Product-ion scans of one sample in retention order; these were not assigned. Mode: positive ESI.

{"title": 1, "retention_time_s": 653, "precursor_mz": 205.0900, "moz": [121.152, 131.030, 135.158, 145.003, 147.179, 149.039, 159.185, 162.197, 163.147, 164.020, 170.202, 187.205, 188.177], "I": [58, 106, 85, 309, 86, 1000, 282, 32, 239, 47, 53, 633, 107]}

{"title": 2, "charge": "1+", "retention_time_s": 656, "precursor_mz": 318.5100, "moz": [135.117], "I": [1000]}

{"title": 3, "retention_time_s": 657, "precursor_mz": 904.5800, "moz": [341.385, 385.239, 630.213, 635.511, 799.863, 800.569, 843.933, 856.588, 886.644, 887.659, 904.573], "I": [33, 44, 42, 32, 38, 160, 34, 141, 84, 1000, 115]}

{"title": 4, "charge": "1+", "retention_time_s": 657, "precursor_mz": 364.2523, "moz": [93.908, 97.064, 99.043, 115.075, 127.880, 185.042, 187.780, 203.053, 323.227, 351.853], "I": [251, 490, 422, 346, 264, 306, 259, 1000, 640, 259]}

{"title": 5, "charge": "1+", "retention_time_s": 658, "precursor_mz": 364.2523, "moz": [111.089, 123.068, 203.109, 263.209, 277.269, 301.184, 302.182, 303.321, 304.177, 305.119, 307.169, 319.239, 323.213, 323.853, 329.139, 341.141, 345.359, 346.236, 347.167], "I": [33, 38, 38, 32, 44, 38, 34, 33, 35, 55, 47, 51, 1000, 37, 59, 107, 51, 249, 340]}

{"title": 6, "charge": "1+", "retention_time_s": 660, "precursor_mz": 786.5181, "moz": [299.204, 374.182, 375.238, 467.529, 468.304, 469.280, 479.528, 501.321, 533.227, 568.487, 585.337, 627.393, 629.516, 636.916, 646.733, 670.231, 685.623, 694.633, 701.218, 701.913, 704.902, 705.704, 710.599, 712.486, 719.388, 726.754, 727.612, 728.458, 729.269, 730.447, 741.655, 742.655, 744.618, 751.532, 768.506, 769.612], "I": [134, 220, 135, 236, 527, 135, 124, 184, 1000, 167, 137, 125, 194, 137, 137, 213, 144, 133, 357, 189, 597, 247, 182, 127, 140, 247, 378, 761, 156, 161, 193, 240, 150, 123, 654, 987]}

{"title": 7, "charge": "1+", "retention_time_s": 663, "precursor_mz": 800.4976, "moz": [405.456, 429.163, 440.393, 481.180, 482.411, 483.367, 503.091, 516.210, 543.706, 582.260, 627.149, 641.461, 655.586, 668.339, 670.566, 679.563, 682.392, 684.492, 700.894, 712.338, 715.438, 716.316, 737.259, 740.130, 740.848, 742.298, 743.003, 744.580, 756.547, 757.904, 765.009, 765.733, 781.113, 782.436, 783.557, 789.306], "I": [104, 95, 81, 771, 574, 150, 141, 223, 74, 143, 76, 138, 83, 183, 85, 94, 80, 125, 80, 89, 713, 131, 121, 344, 652, 547, 124, 1000, 161, 111, 152, 83, 104, 165, 177, 150]}

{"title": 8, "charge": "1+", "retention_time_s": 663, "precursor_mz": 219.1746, "moz": [57.027, 105.141, 107.105, 133.176, 137.168, 146.922, 149.129, 159.134, 161.185, 163.187, 173.124, 175.206, 178.040, 179.091, 187.056, 191.170, 201.238, 202.170], "I": [58, 71, 73, 95, 50, 46, 121, 525, 243, 296, 199, 210, 209, 37, 80, 214, 1000, 45]}

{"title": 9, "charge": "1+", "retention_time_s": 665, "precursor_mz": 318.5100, "moz": [121.136, 122.144, 126.132, 157.115, 165.204, 188.186, 213.250, 255.248, 260.008, 301.273], "I": [479, 361, 498, 303, 280, 270, 286, 1000, 271, 419]}

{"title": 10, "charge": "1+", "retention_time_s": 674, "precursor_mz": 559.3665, "moz": [240.847, 297.182, 327.165, 367.279, 369.202, 371.211, 373.003, 387.236, 391.364, 397.218, 401.251, 413.208, 417.180, 427.167, 429.333, 439.000, 441.247, 443.241, 473.981, 485.216, 487.430, 499.174, 500.278, 501.233, 503.335, 515.275, 523.433, 524.425, 527.454, 528.673, 529.279, 531.232, 541.320, 542.383, 549.806, 550.591], "I": [90, 65, 86, 63, 46, 57, 52, 51, 41, 54, 53, 63, 51, 69, 136, 42, 69, 78, 154, 74, 41, 427, 83, 182, 273, 96, 67, 94, 55, 49, 49, 45, 1000, 624, 57, 102]}

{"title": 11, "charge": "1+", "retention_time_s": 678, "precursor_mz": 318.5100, "moz": [95.090, 134.157, 142.150, 157.103, 201.096, 218.254, 233.269, 254.312, 300.248, 301.252], "I": [1000, 108, 72, 210, 115, 47, 105, 99, 125, 285]}

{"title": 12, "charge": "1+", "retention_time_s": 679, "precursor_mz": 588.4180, "moz": [165.155, 193.103, 209.109, 269.054, 270.011, 301.229, 304.886, 327.186, 340.336, 366.290, 370.090, 396.259, 457.436, 469.057, 487.183, 490.207, 501.222, 502.497, 503.151, 511.257, 524.938, 527.393, 528.407, 529.134, 531.191, 532.158, 537.927, 541.457, 543.789, 544.695, 547.365, 552.302, 553.274, 569.320, 570.270, 571.295], "I": [109, 87, 92, 167, 116, 110, 82, 135, 93, 88, 107, 115, 98, 79, 147, 122, 1000, 144, 264, 115, 210, 139, 112, 172, 121, 99, 80, 83, 191, 281, 154, 151, 268, 346, 589, 883]}

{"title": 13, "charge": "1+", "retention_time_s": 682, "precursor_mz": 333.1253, "moz": [277.062, 315.249], "I": [1000, 42]}

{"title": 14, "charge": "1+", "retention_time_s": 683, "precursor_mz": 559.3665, "moz": [429.296, 474.389, 475.237, 499.051, 501.460, 503.276, 515.690, 541.319, 542.536], "I": [31, 44, 45, 39, 48, 1000, 48, 160, 36]}

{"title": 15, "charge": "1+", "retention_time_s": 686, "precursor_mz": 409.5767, "moz": [108.128, 109.147, 110.141, 138.161, 348.984, 391.373], "I": [49, 1000, 31, 31, 71, 175]}

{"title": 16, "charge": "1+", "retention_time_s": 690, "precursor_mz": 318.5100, "moz": [101.124, 111.109, 115.119, 123.120, 137.126, 155.098, 157.100, 202.807, 219.224, 243.151, 255.091, 300.251, 301.254], "I": [152, 1000, 81, 77, 60, 46, 586, 85, 101, 131, 195, 300, 456]}

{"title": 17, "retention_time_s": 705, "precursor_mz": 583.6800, "moz": [219.139, 265.136, 322.998, 339.346, 365.140, 369.255, 381.188, 405.155, 433.241, 451.290, 453.350, 455.248, 465.884, 467.388, 469.302, 481.339, 483.255, 485.224, 493.365, 495.299, 498.227, 499.081, 501.189, 507.297, 509.159, 523.239, 524.707, 525.571, 527.303, 539.303, 547.320, 548.278, 551.477, 565.322, 566.344, 574.600], "I": [618, 115, 129, 146, 171, 135, 124, 116, 116, 160, 278, 102, 167, 104, 153, 113, 165, 148, 128, 213, 234, 282, 128, 139, 309, 531, 720, 1000, 172, 271, 393, 118, 304, 924, 418, 128]}

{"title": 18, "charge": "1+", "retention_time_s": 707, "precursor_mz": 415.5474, "moz": [115.047], "I": [1000]}

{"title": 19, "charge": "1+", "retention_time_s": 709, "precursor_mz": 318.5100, "moz": [79.068, 96.125, 97.105, 99.061, 101.116, 108.132, 157.125, 165.117, 167.188, 197.149, 230.116, 236.735, 243.076, 257.037, 258.004, 275.166, 283.290, 286.784, 300.193, 301.247, 315.702], "I": [58, 151, 184, 172, 109, 117, 488, 73, 91, 74, 60, 109, 107, 90, 114, 330, 206, 63, 284, 1000, 56]}

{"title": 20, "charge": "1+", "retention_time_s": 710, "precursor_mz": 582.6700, "moz": [222.898, 265.013, 267.172, 283.220, 307.197, 324.894, 339.125, 381.355, 409.327, 433.237, 439.275, 451.101, 453.061, 469.308, 481.371, 488.999, 497.069, 498.095, 509.332, 510.118, 511.350, 519.159, 522.271, 523.211, 524.217, 525.077, 526.209, 527.341, 538.505, 541.269, 546.372, 547.329, 550.943, 564.261, 565.378, 573.643], "I": [58, 62, 52, 100, 80, 77, 59, 111, 65, 74, 60, 107, 77, 68, 91, 70, 241, 103, 85, 72, 57, 62, 275, 391, 186, 197, 237, 103, 102, 84, 92, 226, 100, 558, 1000, 86]}

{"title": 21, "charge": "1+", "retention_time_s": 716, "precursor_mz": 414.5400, "moz": [104.071, 114.066, 115.073, 146.093, 147.096, 301.142, 302.145], "I": [32, 41, 1000, 256, 85, 51, 36]}

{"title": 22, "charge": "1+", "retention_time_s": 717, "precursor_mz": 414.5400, "moz": [114.100, 115.087, 146.081, 302.138], "I": [37, 1000, 35, 39]}

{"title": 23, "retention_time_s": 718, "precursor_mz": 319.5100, "moz": [81.111, 121.101, 123.111, 147.186, 149.091, 151.142, 163.113, 165.162, 175.148, 179.212, 191.241, 193.231, 203.180, 205.226, 219.213, 221.276, 235.129, 249.284, 263.260, 277.234, 301.270, 302.342], "I": [106, 80, 134, 30, 80, 58, 36, 57, 33, 49, 47, 36, 36, 69, 46, 74, 76, 75, 86, 40, 1000, 52]}

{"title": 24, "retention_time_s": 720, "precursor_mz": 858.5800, "moz": [438.818, 523.120, 538.466, 637.624, 640.358, 658.106, 673.057, 674.240, 690.652, 708.438, 720.994, 721.991, 727.156, 731.659, 740.345, 744.199, 773.169, 774.257, 784.071, 794.670, 795.341, 798.221, 799.288, 800.400, 802.556, 814.362, 815.409, 819.410, 822.390, 823.645, 826.116, 828.591, 829.210, 832.966, 840.396, 841.479], "I": [136, 174, 174, 182, 296, 138, 227, 348, 156, 212, 154, 156, 146, 139, 217, 218, 1000, 161, 241, 148, 306, 795, 241, 413, 580, 195, 264, 156, 322, 140, 175, 147, 159, 156, 974, 729]}

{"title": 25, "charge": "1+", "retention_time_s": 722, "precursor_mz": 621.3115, "moz": [215.159, 241.181, 271.219, 279.110, 335.164, 433.161, 453.102, 509.165, 565.196, 621.320], "I": [44, 86, 148, 51, 174, 55, 33, 362, 1000, 546]}

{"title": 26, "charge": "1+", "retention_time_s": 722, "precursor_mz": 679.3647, "moz": [155.147, 237.150, 323.218, 361.257, 377.079, 441.172, 449.263, 465.341, 489.403, 491.413, 497.582, 503.101, 517.425, 521.591, 523.365, 548.455, 561.594, 563.390, 569.937, 575.116, 581.681, 591.593, 593.925, 603.195, 605.488, 616.165, 619.484, 621.516, 625.526, 627.354, 635.040, 642.982, 644.349, 657.107, 661.299, 662.581], "I": [66, 36, 32, 38, 53, 78, 62, 51, 36, 34, 32, 50, 34, 86, 37, 80, 123, 59, 55, 51, 95, 49, 155, 121, 91, 40, 122, 74, 57, 51, 198, 62, 68, 35, 450, 1000]}

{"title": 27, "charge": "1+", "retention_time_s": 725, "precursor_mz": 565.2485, "moz": [215.103, 241.231, 271.191, 279.005, 335.125, 453.032, 509.147, 565.247], "I": [39, 49, 107, 47, 208, 53, 1000, 113]}

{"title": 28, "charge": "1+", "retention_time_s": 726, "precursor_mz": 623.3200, "moz": [241.200, 242.176, 243.204, 271.264, 272.233, 273.169, 280.107, 335.160, 336.172, 337.186, 434.191, 510.203, 511.196, 566.367, 567.261, 623.325], "I": [37, 54, 37, 58, 85, 54, 32, 63, 98, 75, 45, 132, 283, 287, 1000, 827]}

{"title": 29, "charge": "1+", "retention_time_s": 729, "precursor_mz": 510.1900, "moz": [237.074, 238.086, 239.114, 454.137, 460.480, 461.150], "I": [134, 57, 133, 88, 90, 1000]}

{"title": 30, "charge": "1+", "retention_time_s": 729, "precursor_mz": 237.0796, "moz": [104.077, 109.034, 121.083, 125.109, 137.176, 147.131, 152.196, 163.172, 179.172, 195.206, 195.972, 201.213, 218.250, 219.157, 220.153], "I": [230, 45, 33, 42, 63, 31, 107, 60, 193, 93, 36, 57, 81, 1000, 129]}

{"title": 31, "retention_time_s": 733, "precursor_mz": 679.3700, "moz": [489.430, 491.446, 517.098, 531.286, 533.339, 549.383, 559.190, 561.212, 573.529, 577.593, 580.288, 591.295, 594.233, 605.404, 617.483, 618.843, 619.590, 620.680, 621.478, 635.459, 644.318, 661.394, 662.474], "I": [65, 37, 31, 78, 41, 53, 32, 33, 43, 43, 30, 45, 141, 87, 54, 108, 79, 79, 55, 83, 31, 705, 1000]}

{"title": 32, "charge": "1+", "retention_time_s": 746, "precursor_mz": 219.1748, "moz": [56.962, 159.121, 161.199, 163.120, 173.185, 175.159, 177.036, 178.045, 183.161, 191.196, 201.100, 203.239], "I": [249, 146, 177, 1000, 47, 89, 348, 50, 36, 76, 499, 59]}

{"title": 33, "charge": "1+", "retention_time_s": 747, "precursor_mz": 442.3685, "moz": [123.056, 197.110, 254.221, 257.118, 284.787, 295.266, 306.335, 312.299, 313.168, 314.158, 316.273, 329.360, 330.327, 354.246, 357.239, 358.204, 361.086, 365.019, 367.244, 369.015, 380.326, 382.190, 383.139, 384.184, 385.178, 396.269, 397.381, 399.222, 406.037, 407.192, 410.339, 411.433, 413.198, 424.291, 425.254, 433.767], "I": [126, 73, 59, 84, 91, 69, 63, 106, 419, 90, 66, 75, 153, 71, 381, 123, 82, 103, 61, 761, 77, 291, 331, 258, 138, 72, 154, 366, 81, 119, 111, 79, 100, 1000, 865, 66]}

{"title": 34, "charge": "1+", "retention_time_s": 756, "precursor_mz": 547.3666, "moz": [133.138, 210.264, 227.265, 271.135, 301.311, 329.253, 341.214, 345.302, 357.247, 397.284, 443.204, 459.337, 462.201, 463.067, 465.328, 471.161, 472.566, 473.364, 487.209, 489.090, 499.292, 503.452, 511.389, 515.352, 519.220, 529.259, 530.405, 538.660], "I": [36, 165, 54, 36, 36, 31, 30, 32, 32, 34, 74, 78, 46, 52, 58, 42, 50, 72, 237, 235, 32, 58, 79, 99, 30, 865, 1000, 97]}

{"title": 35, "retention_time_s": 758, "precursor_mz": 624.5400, "moz": [133.092, 177.055, 221.102, 239.227, 273.242, 327.140, 467.305, 564.176, 606.522, 607.570, 615.654], "I": [60, 70, 70, 38, 83, 593, 1000, 30, 38, 213, 33]}

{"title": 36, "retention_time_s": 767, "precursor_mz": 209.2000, "moz": [109.114, 113.123, 123.130, 124.152, 139.148, 149.018, 151.145, 153.184, 163.144, 167.052, 182.209, 191.198], "I": [43, 54, 33, 75, 207, 525, 97, 89, 138, 411, 310, 1000]}

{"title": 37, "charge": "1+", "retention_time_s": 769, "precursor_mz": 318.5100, "moz": [95.127, 97.126, 99.032, 101.066, 109.001, 113.071, 121.152, 123.040, 125.102, 127.168, 137.180, 141.166, 143.085, 149.146, 155.156, 157.052, 165.125, 169.176, 191.190, 200.802, 203.084, 207.219, 235.230, 237.155, 243.075, 255.107, 259.087, 272.065, 274.145, 283.191, 300.200, 301.130, 302.225], "I": [127, 118, 160, 34, 64, 52, 46, 61, 33, 79, 45, 34, 30, 41, 47, 186, 43, 74, 40, 31, 51, 78, 48, 34, 74, 76, 60, 35, 32, 94, 126, 1000, 44]}

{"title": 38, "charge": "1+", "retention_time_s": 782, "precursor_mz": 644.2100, "moz": [133.086, 207.161, 237.080, 262.263, 270.273, 276.206, 281.052, 288.937, 355.071, 356.073, 357.070, 367.753, 390.105, 400.478, 537.429, 565.219, 575.871, 577.501, 642.303], "I": [1000, 413, 492, 414, 427, 415, 523, 468, 871, 755, 990, 391, 420, 466, 441, 476, 460, 378, 503]}

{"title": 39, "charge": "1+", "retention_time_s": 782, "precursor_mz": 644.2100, "moz": [222.996, 225.012, 355.033, 355.981, 357.131, 370.991, 372.110, 373.144, 445.043, 446.111, 447.106, 459.196, 584.038, 593.191, 595.090, 608.361, 609.164, 626.469, 627.527], "I": [78, 58, 69, 43, 99, 133, 82, 242, 42, 32, 82, 53, 52, 40, 1000, 34, 164, 40, 189]}

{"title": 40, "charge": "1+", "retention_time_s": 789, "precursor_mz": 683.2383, "moz": [339.226, 367.218, 371.228, 381.138, 439.249, 453.188, 465.279, 481.160, 497.240, 521.300, 523.598, 527.283, 535.309, 545.251, 547.107, 553.273, 568.297, 583.060, 595.331, 597.889, 598.975, 607.428, 609.291, 611.268, 623.300, 624.448, 625.338, 627.354, 639.158, 639.841, 645.560, 647.254, 665.446, 666.525, 674.234, 675.069], "I": [210, 221, 225, 165, 232, 315, 151, 148, 225, 197, 194, 129, 180, 133, 187, 227, 256, 185, 143, 408, 302, 187, 290, 175, 1000, 211, 567, 517, 308, 137, 180, 610, 876, 266, 678, 213]}

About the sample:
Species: Homo sapiens
Instrument: LTQ Velos ETD
Method: LC-MS/MS lipidomics, positive mode
Material: cerebrospinal fluid
Clinical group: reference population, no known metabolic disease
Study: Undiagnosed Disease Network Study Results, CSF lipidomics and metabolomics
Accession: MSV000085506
